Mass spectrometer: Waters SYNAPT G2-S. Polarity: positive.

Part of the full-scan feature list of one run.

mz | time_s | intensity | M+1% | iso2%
635.4096 | 1311 | 5.5e2 | - | -
280.1887 | 1311 | 5.2e2 | - | -
371.3274 | 1311 | 4.9e2 | - | -
342.0166 | 1311 | 4.8e2 | - | -
103.9558 | 1311 | 4.2e2 | - | -
379.1922 | 1311 | 4.1e2 | - | -
801.6144 | 1314 | 6.8e2 | - | -
679.4437 | 1314 | 6.3e2 | - | -
437.2062 | 1314 | 6.3e2 | - | -
832.6325 | 1314 | 5.8e2 | - | -
665.4630 | 1314 | 5.0e2 | - | -
628.4945 | 1314 | 4.4e2 | - | -
740.4624 | 1314 | 4.0e2 | - | -
149.0234 | 1319 | 9.2e2 | - | -
745.5419 | 1319 | 7.4e2 | - | -
393.2090 | 1319 | 7.3e2 | - | -
685.4300 | 1319 | 7.0e2 | - | -
705.4874 | 1319 | 6.9e2 | - | -
813.6028 | 1319 | 6.7e2 | - | -
468.5795 | 1319 | 4.9e2 | - | -
403.3603 | 1319 | 4.6e2 | - | -
621.3615 | 1319 | 4.1e2 | - | -
843.6564 | 1323 | 6.7e2 | - | -
517.3517 | 1323 | 5.6e2 | - | -
345.1666 | 1323 | 5.4e2 | - | -
824.7605 | 1323 | 5.2e2 | - | -
566.6194 | 1323 | 3.2e2 | - | -
120.1019 | 1326 | 1.1e3 | - | -
608.3843 | 1326 | 9.1e2 | - | -
709.4388 | 1326 | 8.9e2 | - | -
679.4303 | 1326 | 5.6e2 | - | -
749.5165 | 1326 | 5.4e2 | - | -
577.5142 | 1326 | 5.0e2 | - | -
773.5787 | 1326 | 4.9e2 | - | -
431.0856 | 1326 | 4.9e2 | - | -
591.3507 | 1326 | 4.2e2 | - | -
613.1712 | 1331 | 1.2e3 | - | -
844.6936 | 1331 | 8.6e2 | - | -
515.5451 | 1331 | 8.4e2 | - | -
371.2259 | 1331 | 8.4e2 | - | -
732.1387 | 1331 | 6.4e2 | - | -
815.6089 | 1331 | 5.2e2 | - | -
709.1249 | 1331 | 4.0e2 | - | -
705.1414 | 1335 | 1.1e3 | - | -
831.6897 | 1335 | 1.1e3 | 84 | 41
533.3442 | 1335 | 8.5e2 | - | -
351.0983 | 1335 | 8.4e2 | - | -
703.4159 | 1335 | 6.7e2 | - | -
685.4464 | 1335 | 5.6e2 | - | -
733.5347 | 1335 | 5.5e2 | - | -
227.2005 | 1335 | 5.4e2 | - | -
621.4037 | 1335 | 4.8e2 | - | -
840.6241 | 1335 | 4.7e2 | - | -
720.5156 | 1340 | 6.5e2 | - | -
381.1094 | 1340 | 6.4e2 | - | -
734.5315 | 1340 | 6.3e2 | - | -
363.3096 | 1340 | 5.7e2 | - | -
761.5876 | 1340 | 5.3e2 | - | -
429.2944 | 1340 | 4.7e2 | - | -
188.1283 | 1340 | 3.8e2 | - | -
613.1871 | 1343 | 1.4e3 | - | -
259.2819 | 1343 | 8.2e2 | - | -
761.3929 | 1343 | 6.9e2 | - | -
773.5884 | 1343 | 6.5e2 | - | -
804.6600 | 1343 | 5.9e2 | - | -
271.1513 | 1343 | 5.9e2 | - | -
315.1774 | 1343 | 5.6e2 | - | -
604.5304 | 1343 | 4.6e2 | - | -
213.2413 | 1343 | 4.2e2 | - | -
407.3357 | 1343 | 4.1e2 | - | -
331.2085 | 1348 | 1.7e3 | - | -
750.5532 | 1348 | 9.5e2 | - | -
789.6116 | 1348 | 8.8e2 | - | -
839.6134 | 1348 | 6.7e2 | - | -
335.1214 | 1348 | 6.3e2 | - | -
527.2446 | 1348 | 6.3e2 | - | -
389.1926 | 1348 | 5.0e2 | - | -
655.3808 | 1348 | 4.5e2 | - | -
744.5491 | 1348 | 4.2e2 | - | -
707.1176 | 1352 | 7.9e2 | - | -
759.5655 | 1352 | 7.2e2 | - | -
760.5839 | 1352 | 5.5e2 | - | -
410.2843 | 1352 | 5.2e2 | - | -
144.9275 | 1352 | 5.2e2 | - | -
840.6554 | 1352 | 4.9e2 | - | -
383.2508 | 1352 | 4.6e2 | - | -
696.4357 | 1352 | 4.6e2 | - | -
225.1594 | 1352 | 3.7e2 | - | -
775.6117 | 1355 | 7.4e2 | - | -
735.5291 | 1355 | 5.6e2 | - | -
403.3590 | 1355 | 5.5e2 | - | -
101.9500 | 1355 | 5.4e2 | - | -
801.6194 | 1355 | 5.3e2 | - | -
677.4771 | 1355 | 4.6e2 | - | -
573.4086 | 1355 | 3.7e2 | - | -
401.2679 | 1360 | 8.1e2 | - | -
621.3902 | 1360 | 7.7e2 | - | -
479.2740 | 1360 | 7.0e2 | - | -
322.2126 | 1360 | 6.7e2 | - | -
365.1343 | 1360 | 5.9e2 | - | -
